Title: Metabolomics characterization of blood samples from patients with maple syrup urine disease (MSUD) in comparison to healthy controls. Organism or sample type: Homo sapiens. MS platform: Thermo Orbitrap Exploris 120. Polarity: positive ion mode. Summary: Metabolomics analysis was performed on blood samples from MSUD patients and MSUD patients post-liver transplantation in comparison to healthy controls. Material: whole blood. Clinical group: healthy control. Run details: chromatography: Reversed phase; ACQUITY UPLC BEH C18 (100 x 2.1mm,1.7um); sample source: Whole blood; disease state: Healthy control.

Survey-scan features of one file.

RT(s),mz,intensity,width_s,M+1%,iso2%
54,172.1331,1.7e5,3,-,-
54,279.1339,1.4e5,2,-,-
54,96.0446,1.4e5,2,-,-
54,218.1134,1.3e5,3,-,-
54,187.1077,1.2e5,3,-,-
55,366.0965,7.3e5,2,14,-
55,153.0407,2.7e5,2,-,-
55,74.0600,1.8e5,5,-,-
55,139.0502,1.6e5,5,-,-
55,192.0728,1.5e5,3,-,-
55,194.6313,4.5e5,2,18,-
55,291.0822,1.3e5,3,-,-
55,278.5723,1.7e5,2,-,-
55,174.9567,1.2e5,11,-,-
55,300.1209,1.0e5,2,-,-
56,166.0532,8.9e5,2,-,-
56,158.9613,7.8e5,4,-,-
56,208.6106,6.1e5,4,20,-
56,160.1332,2.9e5,2,-,-
56,256.0817,2.7e5,3,-,-
56,470.1439,1.8e5,4,-,-
56,172.9563,1.6e5,8,-,-
56,315.0678,1.1e5,8,-,-
56,243.0265,1.1e5,11,-,-
56,238.0710,2.6e5,3,14,-
56,408.1072,1.5e5,10,-,-
56,330.0584,1.2e5,4,-,-
56,342.6016,1.4e5,3,-,-
56,291.1321,1.3e5,3,-,-
56,73.2748,1.2e5,3,-,-
56,420.0201,1.1e5,3,-,-
56,314.0846,4.6e5,3,18,-
56,84.0445,3.2e5,4,-,-
56,134.5339,2.4e5,2,-,-
56,312.1164,1.7e5,2,-,-
56,152.0318,1.6e5,2,-,-
56,232.0128,1.2e5,2,-,-
56,396.0089,1.1e5,2,-,-
57,259.0925,5.4e5,2,-,-
57,475.0520,2.9e5,2,17,-
57,425.1057,1.5e5,6,-,-
57,143.5392,1.4e5,2,-,-
57,217.1183,1.1e5,7,-,-
57,162.0583,4.2e5,3,-,-
57,425.2147,1.1e5,13,-,-
57,248.1492,7.4e5,3,11,-
57,410.1228,4.1e5,3,17,-
57,148.0968,3.1e5,3,-,-
57,114.0551,2.2e5,5,-,-
57,132.0656,1.8e5,3,-,-
57,187.0713,1.3e5,3,-,-
57,190.1437,1.2e5,3,-,-
58,344.0911,1.5e6,3,13,4
58,193.0680,6.3e5,1,-,-
58,351.0588,3.1e5,4,13,-
58,137.0458,3.1e5,4,-,-
58,73.0284,2.9e5,2,-,-
58,162.0761,2.0e5,3,-,-
58,89.5068,2.9e5,10,-,-
58,235.9325,1.4e5,6,-,-
59,170.0653,3.7e5,3,12,-
59,385.1288,3.0e5,3,18,-
59,381.9860,1.8e5,8,-,-
59,508.0032,1.3e5,11,-,-
59,193.0680,9.7e5,1,14,-
59,81.5206,4.8e5,4,-,-
59,293.0881,3.0e5,8,-,-
59,233.1132,1.3e5,3,-,-
59,360.9046,1.1e5,7,-,-
59,79.0179,1.5e6,6,-,-
59,424.1021,9.3e5,6,-,-
59,102.0341,1.6e5,10,-,-
59,201.0655,1.1e5,2,-,-
59,118.0864,9.5e5,4,-,-
59,288.9486,2.4e5,8,-,-
60,98.5122,1.1e6,6,-,-
60,220.1193,2.1e5,2,-,-
60,331.0450,1.9e5,8,-,-
60,367.9913,1.7e5,8,-,-
60,73.2748,1.2e5,4,-,-
60,219.1340,1.6e5,3,-,-
60,166.0724,1.3e5,4,-,-
60,111.0204,3.7e5,11,-,-
60,113.0348,2.6e5,2,-,-
60,181.0529,1.7e5,3,-,-
60,145.0972,1.5e5,2,-,-
60,245.0769,1.4e5,3,-,-
60,289.9663,1.3e5,13,-,-
60,362.9853,1.0e5,8,-,-
60,171.0764,1.6e5,3,-,-
61,82.5371,9.9e5,8,-,-
61,214.1437,1.2e5,2,-,-
61,100.5102,7.4e5,13,-,-
61,175.0313,3.8e5,11,-,-
61,301.4742,1.0e5,6,-,-
61,147.0441,6.2e5,1,-,-
61,118.1228,4.1e5,2,-,-
61,213.1234,4.1e5,7,16,-
61,166.0260,1.6e5,6,-,-
61,98.5122,1.1e6,10,-,-
61,448.0406,2.6e5,2,-,-
61,158.0029,2.4e5,26,-,-
61,98.0138,1.0e5,8,-,-
62,236.9302,1.2e6,38,-,-
62,527.0836,3.1e5,2,-,-
62,530.1284,1.6e5,2,-,-
62,473.1768,1.4e5,3,-,-
62,522.0776,1.3e5,2,-,-
62,266.0336,1.2e5,2,-,-
62,119.0493,5.6e5,3,-,-
62,68.1292,5.2e5,1,-,-
62,363.1551,2.1e5,3,-,-
62,204.0631,2.0e5,2,-,-
62,147.0441,1.5e6,3,9,-
62,200.1281,7.7e5,3,13,-
62,100.0114,4.5e5,8,-,-
62,150.0142,1.3e5,7,-,-
62,101.5089,1.1e5,9,-,-
63,123.0442,9.0e5,3,-,-
63,76.7712,1.2e6,1,-,-
63,307.5931,3.8e5,1,-,-
63,79.5195,1.5e5,1,-,-
63,130.9046,1.2e5,2,-,-
63,195.9935,1.1e5,21,-,-
63,123.0554,9.6e5,7,-,-
63,335.0431,8.1e5,6,-,-
63,334.0430,6.8e5,9,-,-
63,480.0859,5.7e5,5,-,-
63,125.9864,5.5e5,40,-,-
63,352.0807,3.2e5,2,-,-
63,640.1165,2.9e5,4,-,-
63,329.1595,2.8e5,29,-,-
63,584.3068,2.7e5,4,-,-
63,199.9881,1.8e5,9,-,-
63,667.0783,1.8e5,6,-,-
63,276.5649,1.7e5,4,-,-
63,245.0591,1.5e5,5,-,-
63,374.2398,4.3e5,3,-,-
63,269.5672,4.0e5,3,-,-
63,635.1421,3.7e5,8,-,-
63,84.0439,3.6e5,5,-,-
63,308.0700,3.5e5,5,-,-
63,187.6235,3.0e5,2,-,-
63,632.6345,2.9e5,4,-,-
63,625.1387,2.4e5,4,-,-
63,276.0689,2.2e5,3,-,-
63,112.0181,2.1e5,12,-,-
63,492.9745,2.1e5,5,-,-
63,459.0364,1.8e5,3,-,-
63,309.0883,1.8e5,2,-,-
63,498.5576,1.3e5,2,-,-
64,130.0499,1.2e6,1,-,-
64,68.2406,6.5e5,2,-,-
64,339.0561,5.2e5,4,-,-
64,143.9969,3.6e5,9,-,-
64,172.9773,2.8e5,28,-,-
64,108.5177,2.7e5,5,-,-
64,299.0718,2.5e5,4,-,-
64,381.0895,2.4e5,3,-,-
64,327.0544,2.2e5,6,-,-
64,624.1438,2.2e5,4,-,-
64,153.2906,2.0e5,2,-,-
64,503.1508,2.0e5,1,-,-
64,77.0207,1.8e5,2,-,-
64,73.2748,1.3e5,4,-,-
64,309.0940,1.3e5,4,-,-
64,282.2792,1.2e5,30,-,-
64,318.5684,1.2e5,2,-,-
64,76.7712,1.5e6,4,-,-
64,81.5206,4.8e5,3,-,-
64,466.5186,4.7e5,6,-,-
64,242.5619,4.6e5,4,30,-
64,879.1189,4.0e5,5,-,-
64,185.9833,4.0e5,7,-,-
64,651.1059,3.4e5,6,-,-
64,307.5988,2.7e5,6,-,-
64,501.9797,2.6e5,3,-,-
64,409.0845,1.7e5,2,-,-
64,126.0551,1.3e5,5,-,-
64,177.0328,1.2e5,2,-,-
64,919.2353,8.1e5,3,79,-
64,639.6153,6.0e5,3,32,-
64,587.0371,5.7e5,7,22,-
64,538.1278,4.3e5,4,-,-
64,336.0404,4.3e5,1,-,-
64,364.1172,3.9e5,12,-,-
64,331.5414,3.3e5,5,-,-
64,666.0713,2.9e5,3,-,-
64,669.0795,2.8e5,4,68,60
64,334.5440,2.4e5,6,-,-
64,68.3509,2.4e5,4,-,-
64,309.5849,2.4e5,3,-,-
64,128.9044,1.7e5,4,-,-
64,71.0290,1.4e5,11,-,-
64,479.5844,1.1e6,7,16,-
64,275.5673,1.1e6,5,-,-
64,298.5699,9.6e5,4,-,-
64,309.0785,8.1e5,3,36,-
64,76.8963,3.8e5,5,-,-
64,355.0740,3.7e5,3,-,-
64,310.0864,1.6e5,2,-,-
64,547.0537,1.6e5,5,-,-
64,191.0484,1.3e5,3,-,-
65,99.5313,8.2e5,29,-,-
65,333.5390,6.0e5,5,-,-
65,632.1331,5.3e5,3,43,-
65,76.7704,2.8e5,5,-,-
65,90.5071,2.5e5,7,-,-
65,467.0203,2.5e5,4,-,-
65,177.0869,1.9e5,6,-,-
65,303.0313,1.8e5,5,-,-
65,338.0654,1.5e5,6,-,-
65,338.0401,1.4e5,4,-,-
65,160.0968,1.2e5,3,-,-
65,322.0770,1.5e6,4,17,-
65,118.0864,9.7e5,6,-,-
65,958.1618,3.3e5,5,47,-
65,171.1492,2.5e5,58,-,-
65,307.6023,1.9e5,4,-,-
65,304.0666,1.5e5,3,-,-
65,82.5371,7.9e5,10,-,-
65,311.5436,6.2e5,4,-,-
65,100.0141,1.6e5,7,-,-
65,83.5359,1.3e5,15,-,-
65,142.9912,1.2e5,4,-,-
65,337.0397,1.1e5,3,-,-
66,298.0780,2.2e5,6,-,-
66,235.0208,1.3e5,4,-,-
66,136.0758,1.1e6,3,-,-
66,404.2360,4.6e5,58,-,-
66,362.1000,3.9e5,2,-,-
66,711.1269,3.6e5,8,-,-
66,587.5385,3.4e5,5,-,-
66,81.5207,2.8e5,1,-,-
66,335.5419,2.7e5,8,-,-
66,613.1919,2.5e5,2,-,-
66,151.0353,2.1e5,31,-,-
66,83.0379,1.6e5,2,-,-
66,145.9545,1.4e5,5,-,-
66,270.0691,1.1e5,4,-,-
66,131.9037,1.0e5,7,-,-
66,319.0622,4.7e5,5,-,-
66,335.5443,2.3e5,4,-,-
66,150.0142,1.5e5,18,-,-
66,306.0761,1.5e5,5,-,-
66,344.0590,1.3e5,2,-,-
66,73.0648,1.3e5,3,-,-
66,625.6398,1.2e5,2,-,-
66,248.1493,4.5e5,4,-,-
66,91.0276,3.0e5,1,-,-
66,167.0128,1.9e5,7,-,-
66,351.5275,1.1e5,2,-,-
67,182.9851,4.2e5,39,-,-
67,226.0839,3.1e5,3,-,-
67,293.0869,2.6e5,3,-,-
67,171.9930,1.8e5,4,-,-
67,336.5423,1.3e5,4,-,-
67,88.0232,7.0e5,15,-,-
67,440.0629,2.9e5,5,-,-
67,459.0365,1.5e5,2,-,-
67,309.0885,1.4e5,4,-,-
67,198.0526,1.3e5,5,-,-
67,181.0260,5.5e5,4,-,-
67,318.0676,4.5e5,10,-,-
67,221.0920,3.9e5,4,-,-
67,498.5576,1.6e5,8,-,-
67,312.0455,1.3e5,2,-,-
67,81.5206,5.9e5,5,-,-
67,113.9639,2.2e5,28,-,-
67,235.9326,1.8e5,4,-,-
67,237.4314,1.1e5,4,-,-
67,83.0856,1.1e5,11,-,-
68,293.0874,2.0e5,5,-,-
68,168.0655,1.2e5,8,-,-
68,183.0845,1.3e6,3,-,-
68,269.1609,2.0e5,6,-,-
68,307.1200,1.4e5,3,-,-
68,507.5443,1.1e5,2,-,-
69,88.0233,6.5e5,26,-,-
69,232.0816,1.1e5,6,-,-
69,110.0089,1.1e5,26,-,-
69,99.5124,1.5e6,7,-,-
69,118.0864,8.5e5,3,-,-
69,70.0125,6.2e5,6,-,-
69,293.1120,1.1e5,7,-,-
69,307.0483,1.1e5,3,-,-
69,186.1125,1.0e5,5,-,-
70,161.9696,3.8e5,10,-,-
70,316.0774,1.2e5,22,-,-
70,132.1020,1.1e6,1,-,-
70,114.0735,2.3e5,45,-,-
70,245.9356,1.4e5,6,-,-
70,283.2631,1.3e5,29,-,-
71,359.1068,5.2e5,5,28,-
71,90.5071,1.4e5,4,-,-
71,380.1123,1.0e5,5,-,-
71,130.0499,2.7e5,3,-,-
71,331.0450,1.6e5,4,-,-
71,307.5958,2.3e5,4,-,-
71,262.1285,1.4e5,3,-,-
72,425.2146,1.4e5,11,-,-
72,130.9665,1.9e5,10,-,-
72,367.9914,1.4e5,13,-,-
72,360.9047,1.2e5,28,-,-
72,293.0875,2.2e5,19,-,-
73,205.0641,5.9e5,4,8,-
73,171.1128,3.2e5,4,-,-
73,90.0551,1.7e5,8,-,-
73,155.0815,1.8e5,4,-,-
73,314.1001,1.7e5,15,24,-
73,315.0917,1.0e5,5,-,-
73,204.0888,1.2e5,3,-,-
74,307.0738,5.5e5,5,-,-
74,133.0991,3.6e5,4,-,-
74,398.0612,2.0e5,3,-,-
74,477.1044,1.9e5,4,-,-
74,480.1490,1.0e5,3,-,-
74,69.0698,2.8e5,4,-,-
75,186.9562,7.1e5,15,-,-
75,534.3276,2.8e5,6,-,-
75,221.9821,1.1e5,4,-,-
75,81.5206,3.7e5,4,-,-
75,336.6094,1.8e5,5,-,-
75,87.0442,1.4e5,6,-,-
75,249.6316,1.2e5,5,-,-
75,130.0500,1.6e5,6,-,-
76,174.0761,1.4e5,5,-,-
77,374.0419,1.4e5,5,-,-
77,84.9598,1.1e5,19,-,-
77,293.0893,2.1e5,12,-,-
77,159.9692,5.8e5,30,-,-
77,340.0808,1.7e5,15,-,-
78,148.9771,2.5e5,24,-,-
78,338.1015,1.4e5,4,-,-
78,322.1067,4.0e5,4,-,-
78,314.0909,1.6e5,5,32,-
79,98.5122,4.2e5,5,-,-
79,344.1016,1.3e5,6,-,-
79,128.0194,2.9e5,29,-,-
79,237.0870,1.7e5,4,-,-
79,91.0276,1.5e5,13,-,-
79,202.1073,1.3e5,4,-,-
79,99.5124,1.1e6,5,-,-
80,184.9855,1.2e6,6,-,-
80,141.9586,8.8e5,23,3,-
80,337.8886,1.9e5,18,-,-
80,130.9666,1.9e5,12,-,-
80,70.0125,7.1e5,13,-,-
81,176.0376,3.4e5,5,-,-
81,156.9660,1.4e5,18,-,-
82,329.0963,1.4e5,3,-,-
82,450.9726,1.1e5,3,-,-
83,398.0612,4.4e5,5,15,-
83,477.1042,3.5e5,5,-,-
83,154.0839,2.2e5,4,-,-
83,472.0980,1.5e5,4,-,-
83,534.3276,3.1e5,5,-,-
84,186.1489,1.2e5,4,-,-
84,202.0713,1.1e5,3,-,-
85,262.1285,1.2e5,3,-,-
85,388.6114,3.6e5,7,25,-
86,454.8162,2.9e5,19,-,-
86,143.9968,2.0e5,8,-,-
86,343.2114,3.8e5,31,-,-
86,132.0966,1.8e5,2,-,-
86,379.1044,1.3e5,5,-,-
87,388.1096,1.2e6,7,-,-
87,361.2221,1.4e5,10,26,-
87,91.0276,1.2e5,5,-,-
87,141.9586,8.9e5,14,-,-
87,176.9719,5.9e5,23,4,-
87,336.6095,1.5e5,6,32,-
87,186.9810,5.3e5,28,-,-
87,70.0125,4.9e5,1,-,-
89,216.1343,2.3e5,8,-,-
89,148.9771,2.2e5,7,-,-
89,130.9666,1.7e5,6,-,-
89,186.9562,9.0e5,6,6,-
89,176.9719,5.9e5,2,-,-
89,477.8322,1.5e5,25,-,-
89,70.0125,5.0e5,2,-,-
89,356.0758,1.3e5,14,-,-
89,118.9428,1.2e5,15,-,-
90,123.0555,6.2e5,8,-,-
90,307.0715,1.1e5,3,-,-
90,91.0276,1.0e5,6,-,-
90,186.9809,4.8e5,2,-,-
90,288.9486,2.2e5,25,-,-
90,232.9802,1.7e5,4,-,-
90,293.0874,2.7e5,8,-,-
90,166.0260,1.6e5,9,-,-
91,163.9650,1.9e5,26,-,-
91,405.0094,1.0e5,6,-,-
91,144.9569,3.5e5,31,-,-
91,293.1066,2.4e5,5,-,-
91,184.9855,1.3e6,11,-,-
91,143.9590,3.1e5,27,-,-
92,560.0792,4.8e5,3,13,-
92,135.9454,4.0e5,10,-,-
92,162.9674,3.6e5,29,-,-
